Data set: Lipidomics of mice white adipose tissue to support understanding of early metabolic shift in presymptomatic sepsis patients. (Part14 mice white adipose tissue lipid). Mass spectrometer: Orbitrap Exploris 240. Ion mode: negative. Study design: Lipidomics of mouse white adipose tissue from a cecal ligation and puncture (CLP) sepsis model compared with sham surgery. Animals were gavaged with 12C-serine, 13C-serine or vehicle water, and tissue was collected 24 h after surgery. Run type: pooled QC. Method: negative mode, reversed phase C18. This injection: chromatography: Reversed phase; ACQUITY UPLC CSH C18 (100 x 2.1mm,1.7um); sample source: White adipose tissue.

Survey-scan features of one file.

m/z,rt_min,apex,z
203.082,2.25,4.2e5,-
645.947,2.26,1.4e6,1
1194.189,2.26,6.8e5,1
623.090,2.26,6.4e5,1
591.118,2.26,5.9e5,1
653.108,2.26,5.7e5,-
1193.188,2.26,5.6e5,-
649.942,2.26,4.4e5,1
581.049,2.26,2.9e5,1
642.015,2.26,2.6e5,1
785.092,2.27,2.3e6,1
707.076,2.27,1.5e6,1
734.095,2.27,1.4e6,1
670.030,2.27,9.6e5,1
599.058,2.27,4.6e5,1
610.042,2.27,3.2e5,-
597.078,2.27,3.1e5,1
787.068,2.28,1.8e6,1
816.021,2.28,1.2e6,1
795.964,2.28,5.9e5,1
660.001,2.28,4.5e5,-
799.960,2.28,3.4e5,-
681.096,2.28,3.0e5,1
805.993,2.29,2.3e6,1
682.035,2.29,2.0e6,1
537.114,2.29,1.6e6,1
573.090,2.29,1.0e6,1
683.058,2.29,7.2e5,1
480.150,2.29,6.5e5,1
701.981,2.29,5.8e5,1
600.109,2.29,5.8e5,1
493.069,2.29,5.2e5,1
691.953,2.29,4.9e5,1
516.127,2.29,4.5e5,-
210.950,2.29,4.2e5,-
518.124,2.29,3.9e5,-
256.955,2.29,3.8e5,-
219.845,2.29,3.3e5,-
583.118,2.29,2.8e5,1
1131.147,2.29,2.7e5,-
